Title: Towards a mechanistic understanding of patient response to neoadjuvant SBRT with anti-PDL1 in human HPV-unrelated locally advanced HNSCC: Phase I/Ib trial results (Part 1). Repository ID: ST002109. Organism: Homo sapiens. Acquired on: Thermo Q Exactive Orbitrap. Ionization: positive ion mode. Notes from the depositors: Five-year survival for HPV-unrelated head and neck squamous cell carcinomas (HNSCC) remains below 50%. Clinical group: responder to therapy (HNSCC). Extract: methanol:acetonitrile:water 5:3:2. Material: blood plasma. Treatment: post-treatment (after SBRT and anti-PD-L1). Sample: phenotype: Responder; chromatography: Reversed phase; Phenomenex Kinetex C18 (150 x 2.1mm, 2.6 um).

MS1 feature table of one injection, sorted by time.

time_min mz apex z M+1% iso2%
0.65 142.086 1.9e5 - - -
0.65 157.097 1.8e5 - - -
0.65 173.042 1.6e5 - - -
0.65 122.097 1.5e5 - - -
0.65 188.128 1.4e5 - - -
0.65 170.033 1.4e5 - - -
0.65 194.117 1.3e5 - - -
0.65 171.062 1.3e5 - - -
0.65 246.090 9.8e4 - - -
0.65 112.051 8.8e4 - - -
0.66 137.987 3.0e5 - - -
0.66 174.014 2.9e5 - - -
0.66 236.998 2.7e5 - - -
0.66 354.077 1.4e5 - - -
0.66 141.959 1.3e5 - - -
0.66 163.060 1.3e5 - - -
0.66 325.013 1.2e5 - - -
0.66 275.110 9.7e4 - - -
0.66 154.048 6.9e4 - - -
0.66 178.009 6.7e4 - - -
0.66 188.071 3.7e5 - - -
0.66 265.023 3.4e5 - - -
0.66 153.066 3.2e5 - - -
0.66 182.985 2.9e5 - - -
0.66 232.154 2.9e5 - - -
0.66 261.131 2.8e5 - - -
0.66 154.990 2.7e5 - - -
0.66 209.092 2.7e5 - - -
0.66 158.003 2.6e5 - - -
0.66 263.013 2.5e5 - - -
0.66 162.058 2.3e5 - - -
0.66 149.019 2.2e5 - - -
0.66 239.013 2.1e5 - - -
0.66 298.052 2.0e5 - - -
0.66 97.534 1.9e5 - - -
0.66 178.134 1.6e5 - - -
0.66 210.050 1.4e5 - - -
0.66 157.083 1.3e5 - - -
0.66 658.740 1.3e5 - - -
0.66 215.128 1.3e5 - - -
0.66 199.046 1.3e5 - - -
0.66 152.071 1.2e5 - - -
0.66 219.047 1.1e5 - - -
0.66 227.079 1.0e5 - - -
0.66 193.028 1.0e5 - - -
0.66 266.115 8.0e4 - - -
0.67 133.061 3.2e5 - - -
0.67 151.035 2.9e5 - - -
0.67 122.547 2.1e5 - - -
0.67 139.018 1.9e5 - - -
0.67 172.956 1.7e5 - - -
0.67 111.021 1.5e5 - - -
0.67 202.904 1.1e5 - - -
0.67 134.045 1.1e5 - - -
0.67 181.026 1.1e5 - - -
0.67 96.045 1.0e5 - - -
0.67 89.507 9.6e4 - - -
0.67 158.012 9.6e4 - - -
0.67 112.040 6.0e4 - - -
0.67 183.975 3.5e5 - - -
0.67 200.906 3.5e5 - - -
0.67 380.970 3.4e5 - - -
0.67 101.071 3.1e5 - - -
0.67 284.888 2.9e5 - - -
0.67 180.904 2.7e5 - - -
0.67 158.922 2.7e5 - - -
0.67 320.865 2.7e5 - - -
0.67 310.999 2.5e5 - - -
0.67 218.984 2.5e5 - - -
0.67 258.865 2.1e5 - - -
0.67 171.076 1.9e5 - - -
0.67 224.885 1.9e5 - - -
0.67 114.055 1.9e5 - - -
0.67 260.862 1.8e5 - - -
0.67 280.847 1.6e5 - - -
0.67 180.087 1.5e5 - - -
0.67 244.896 1.5e5 - - -
0.67 84.058 1.4e5 - - -
0.67 289.017 1.4e5 - - -
0.67 129.055 1.4e5 - - -
0.67 134.039 1.4e5 - - -
0.67 442.970 1.3e5 - - -
0.67 235.165 1.3e5 - - -
0.67 404.847 1.1e5 - - -
0.67 125.071 9.9e4 - - -
0.67 240.180 6.5e4 - - -
0.67 185.128 6.2e4 - - -
0.68 126.055 3.2e5 - - -
0.68 86.061 3.1e5 - - -
0.68 614.776 2.3e5 - - -
0.68 261.037 1.8e5 - - -
0.68 239.149 1.3e5 - - -
0.68 360.883 1.3e5 - - -
0.68 116.107 1.2e5 - - -
0.68 420.988 1.1e5 - - -
0.68 278.881 1.1e5 - - -
0.68 646.802 9.3e4 - - -
0.68 177.958 6.5e4 - - -
0.68 125.082 6.1e4 - - -
0.68 245.947 4.5e4 - - -
0.69 582.207 1.2e5 - - -
0.69 103.051 8.6e4 - - -
0.69 178.993 7.1e4 - - -
0.69 144.138 5.2e4 - - -
0.69 144.009 5.7e4 - - -
0.70 100.989 1.4e5 - - -
0.70 727.835 7.0e4 - - -
0.70 199.180 6.8e4 - - -
0.70 116.011 6.0e4 - - -
0.70 156.984 1.4e5 - - -
0.70 729.840 1.1e5 - - -
0.70 116.995 9.4e4 - - -
0.70 153.022 5.3e4 - - -
0.70 673.850 5.3e4 - - -
0.70 241.216 5.2e4 - - -
0.70 667.176 4.6e4 - - -
0.70 264.180 4.4e4 - - -
0.70 267.012 4.2e4 - - -
0.70 185.031 3.8e4 - - -
0.70 520.139 3.7e4 - - -
0.70 115.095 3.6e4 - - -
0.70 80.025 3.6e4 - - -
0.70 218.943 3.1e4 - - -
0.70 97.065 2.9e4 - - -
0.70 213.148 2.6e4 - - -
0.70 109.076 2.3e4 - - -
0.71 165.031 1.7e5 - - -
0.71 158.154 4.9e4 - - -
0.71 196.961 4.6e4 - - -
0.71 687.865 4.4e4 - - -
0.71 173.021 3.0e4 - - -
0.71 150.077 2.9e4 - - -
0.71 128.062 2.9e4 - - -
0.71 203.980 2.7e4 - - -
0.71 253.216 2.4e4 - - -
0.72 201.984 3.0e5 - - -
0.72 84.056 1.7e5 - - -
0.72 198.010 6.0e4 - - -
0.72 391.108 3.2e4 - - -
0.72 172.206 2.9e4 - - -
0.72 174.995 2.8e4 - - -
0.72 181.071 9.1e4 - - -
0.72 122.060 4.8e4 - - -
0.72 196.126 4.0e4 - - -
0.72 224.067 3.7e4 - - -
0.72 127.058 2.8e4 - - -
0.72 199.133 2.8e4 - - -
0.72 201.073 2.7e4 - - -
0.73 146.980 4.3e4 - - -
0.73 357.066 3.0e4 - - -
0.73 144.982 9.4e4 - - -
0.73 315.080 4.2e4 - - -
0.73 269.247 2.9e4 - - -
0.73 129.091 2.6e4 - - -
0.73 150.055 2.1e4 - - -
0.74 293.098 1.0e5 - - -
0.74 100.022 2.2e4 - - -
0.74 284.266 2.2e4 - - -
0.75 89.072 4.2e4 - - -
0.75 121.101 2.4e4 - - -
0.75 197.117 2.1e4 - - -
0.76 203.081 4.4e4 - - -
0.76 148.023 3.5e4 - - -
0.76 83.050 3.0e4 - - -
0.76 107.071 2.1e4 - - -
0.77 117.103 9.3e4 - - -
0.77 127.979 2.8e4 - - -
0.77 174.112 2.6e4 - - -
0.77 203.975 5.9e4 - - -
0.77 180.959 4.1e4 - - -
0.77 220.953 3.5e4 - - -
0.77 205.972 2.1e4 - - -
0.78 172.977 2.2e5 - - -
0.78 128.951 1.5e5 - - -
0.78 379.899 9.7e4 - - -
0.78 137.987 9.5e4 - - -
0.78 313.948 7.4e4 - - -
0.78 214.003 6.9e4 - - -
0.78 189.959 6.3e4 - - -
0.78 169.977 6.2e4 - - -
0.78 111.985 4.7e4 - - -
0.78 114.972 4.7e4 - - -
0.78 158.961 4.5e4 - - -
0.78 200.972 3.7e4 - - -
0.78 207.925 3.6e4 - - -
0.78 307.024 3.4e4 - - -
0.78 199.988 2.7e4 - - -
0.78 120.024 2.3e4 - - -
0.78 163.112 2.3e4 - - -
0.78 209.922 2.1e4 - - -
0.79 298.949 1.3e5 - - -
0.79 232.954 1.0e5 - - -
0.79 279.927 6.4e4 - - -
0.79 209.937 5.3e4 - - -
0.79 321.998 5.2e4 - - -
0.79 304.938 4.6e4 - - -
0.79 263.912 4.6e4 - - -
0.79 300.946 4.1e4 - - -
0.79 131.974 3.7e4 - - -
0.79 234.950 3.4e4 - - -
0.79 357.975 3.3e4 - - -
0.79 149.940 3.1e4 - - -
0.79 259.914 2.6e4 - - -
0.79 315.945 2.6e4 - - -
0.79 657.226 2.1e4 - - -
0.79 335.977 2.3e5 - - -
0.79 299.933 1.6e5 - - -
0.79 277.972 5.7e4 - - -
0.79 317.899 4.2e4 - - -
0.80 332.977 1.7e5 - - -
0.80 240.987 1.4e5 - - -
0.80 233.982 8.5e4 - - -
0.80 272.007 7.9e4 - - -
0.80 334.925 6.0e4 - - -
0.80 309.961 4.7e4 - - -
0.80 327.869 4.6e4 - - -
0.80 324.217 4.5e4 - - -
0.80 196.154 2.7e4 - - -
0.80 429.025 1.8e5 - - -
0.80 495.931 1.2e5 - - -
0.80 490.975 1.1e5 - - -
0.80 127.075 7.6e4 - - -
0.80 129.046 5.7e4 - - -
0.80 276.987 4.9e4 - - -
0.80 325.872 4.9e4 - - -
0.80 497.928 4.6e4 - - -
0.80 85.066 4.6e4 - - -
0.80 235.003 3.6e4 - - -
0.80 135.117 3.6e4 - - -
0.80 143.950 2.9e4 - - -
0.80 142.123 2.8e4 - - -
0.81 166.053 2.9e5 - - -
0.81 535.949 1.6e5 1 29 -
0.81 201.956 1.5e5 - - -
0.81 459.954 1.1e5 1 24 -
0.81 109.102 9.5e4 - - -
0.81 651.981 8.4e4 - - -
0.81 517.899 6.9e4 - - -
0.81 199.169 5.5e4 - - -
0.81 611.166 3.3e4 - - -
0.81 164.071 3.1e4 - - -
0.81 109.029 3.1e4 - - -
0.81 269.107 3.0e4 - - -
0.81 415.964 2.0e5 - - -
0.81 373.097 1.6e5 - - -
0.81 99.045 1.6e5 - - -
0.81 207.050 1.5e5 - - -
0.81 189.039 1.3e5 - - -
0.81 629.999 1.2e5 - - -
0.81 149.045 1.0e5 - - -
0.81 119.034 9.8e4 - - -
0.81 291.011 9.5e4 - - -
0.81 519.896 8.0e4 - - -
0.81 647.025 7.3e4 - - -
0.81 101.024 6.4e4 - - -
0.81 839.051 5.8e4 - - -
0.81 281.051 5.3e4 - - -
0.81 114.064 4.9e4 - - -
0.81 594.157 4.4e4 - - -
0.81 237.221 3.9e4 - - -
0.81 492.973 3.5e4 - - -
0.81 184.097 3.4e4 - - -
0.81 202.107 2.6e4 - - -
0.82 125.023 3.4e5 - - -
0.82 198.040 1.2e5 - - -
0.82 159.017 8.6e4 - - -
0.82 161.044 7.9e4 - - -
0.82 391.987 6.2e4 - - -
0.82 269.247 3.3e4 - - -
0.82 243.195 2.9e4 - - -
0.83 143.034 3.4e5 - - -
0.83 408.046 3.0e5 1 27 -
0.83 171.029 3.0e5 - - -
0.83 192.032 1.1e5 - - -
0.83 197.153 5.2e4 - - -
0.83 192.069 5.0e4 - - -
0.83 197.006 4.4e4 - - -
0.83 235.169 3.5e4 - - -
0.83 83.050 3.3e4 - - -
0.83 595.136 3.3e4 - - -
0.83 167.081 3.2e4 - - -
0.83 263.148 2.6e4 - - -
0.83 149.036 2.6e4 - - -
0.83 154.086 9.7e4 - - -
0.83 593.157 7.2e4 - - -
0.83 124.051 5.9e4 - - -
0.83 211.780 4.4e4 - - -
0.83 153.018 3.2e4 - - -
0.84 385.061 2.0e5 - - -
0.84 208.366 1.2e5 - - -
0.84 211.775 1.1e5 - - -
0.84 213.262 7.2e4 - - -
0.84 271.226 7.1e4 - - -
0.84 169.097 7.1e4 - - -
0.84 447.117 5.3e4 - - -
0.84 128.034 4.4e4 - - -
0.84 201.148 3.4e4 - - -
0.84 152.034 3.4e5 - - -
0.84 211.058 2.9e5 - - -
0.84 188.055 2.9e5 - - -
0.84 234.061 2.8e5 - - -
0.84 125.024 2.7e5 - - -
0.84 180.029 2.7e5 - - -
0.84 786.141 2.6e5 1 24 -
0.84 440.981 2.6e5 1 33 -
0.84 324.129 2.3e5 1 15 -
0.84 216.050 1.6e5 - - -
0.84 599.057 1.5e5 - - -
0.84 631.006 1.3e5 - - -
0.84 195.088 1.2e5 - - -
0.84 807.061 1.1e5 - - -
0.84 162.058 9.7e4 - - -
0.84 408.032 8.8e4 - - -
0.84 227.200 7.6e4 - - -
0.84 213.185 5.3e4 - - -
0.84 84.021 5.1e4 - - -
0.84 170.045 4.9e4 - - -
0.84 633.008 4.7e4 - - -
0.84 395.987 4.6e4 - - -
0.84 198.992 4.4e4 - - -
0.84 207.033 3.7e4 - - -
0.84 185.117 3.3e4 - - -
0.84 200.092 3.2e4 - - -
0.84 163.112 2.4e4 - - -
0.85 256.042 3.6e5 - - -
0.85 372.101 2.6e5 - - -
0.85 404.034 2.2e5 2 34 -
0.85 410.022 2.1e5 - - -
0.85 594.114 1.8e5 - - -
0.85 115.003 9.0e4 - - -
0.85 165.039 7.8e4 - - -
0.85 446.120 7.2e4 - - -
0.85 298.081 7.2e4 - - -
0.85 205.086 7.0e4 - - -
0.85 520.984 6.2e4 - - -
0.85 137.065 5.8e4 - - -
0.85 137.096 5.6e4 - - -
0.85 113.024 4.8e4 - - -
0.85 391.108 4.5e4 - - -
0.85 704.211 4.1e4 - - -
0.85 322.077 4.1e4 - - -
0.85 105.019 3.9e4 - - -
0.85 451.988 3.9e4 - - -
0.85 226.055 3.4e4 - - -
0.85 122.071 4.3e4 - - -
0.86 108.045 7.3e4 - - -
0.86 299.079 5.1e4 - - -
0.86 297.242 3.2e4 - - -
0.86 521.136 2.6e4 - - -
0.86 142.050 4.9e4 - - -
0.87 235.092 1.1e5 - - -
0.87 135.080 8.9e4 - - -
0.87 199.046 7.9e4 - - -
0.87 601.046 6.5e4 - - -
0.87 166.050 4.9e4 - - -
0.87 195.102 4.3e4 - - -
0.87 224.076 4.0e4 - - -
0.87 109.076 3.9e4 - - -
0.87 164.070 3.9e4 - - -
0.87 332.119 3.8e4 - - -
0.87 211.169 3.5e4 - - -
0.87 153.054 3.0e4 - - -
0.87 407.030 3.4e5 - - -
0.87 423.007 3.2e5 1 16 -
0.87 151.096 2.9e5 - - -
0.87 115.039 1.8e5 - - -
0.87 232.988 1.5e5 - - -
0.87 428.978 1.3e5 - - -
0.87 252.972 1.1e5 - - -
0.87 442.976 8.2e4 - - -
0.87 233.138 8.0e4 - - -
0.87 411.023 6.5e4 - - -
0.87 294.101 5.9e4 - - -
0.87 269.211 5.6e4 - - -
0.87 215.102 5.6e4 - - -
0.87 136.508 5.4e4 - - -
0.87 310.017 5.2e4 - - -
0.87 214.004 4.9e4 - - -
0.87 600.059 4.5e4 - - -
0.87 329.006 4.5e4 - - -
0.87 126.066 4.3e4 - - -
0.87 139.086 4.0e4 - - -
0.87 150.027 4.0e4 - - -
0.88 279.159 2.8e5 - - -
0.88 189.005 1.4e5 - - -
0.88 99.056 1.2e5 - - -
0.88 154.518 9.9e4 - - -
0.88 433.978 9.4e4 - - -
0.88 119.049 8.3e4 - - -
0.88 174.149 7.7e4 - - -
0.88 328.983 7.4e4 - - -
0.88 305.967 7.3e4 - - -
0.88 126.103 6.7e4 - - -
0.88 289.980 5.7e4 - - -
0.88 146.053 5.7e4 - - -
0.88 157.122 4.8e4 - - -
0.88 469.999 4.5e4 - - -
0.88 173.117 4.2e4 - - -
0.88 141.066 4.1e4 - - -
0.88 170.117 3.8e4 - - -
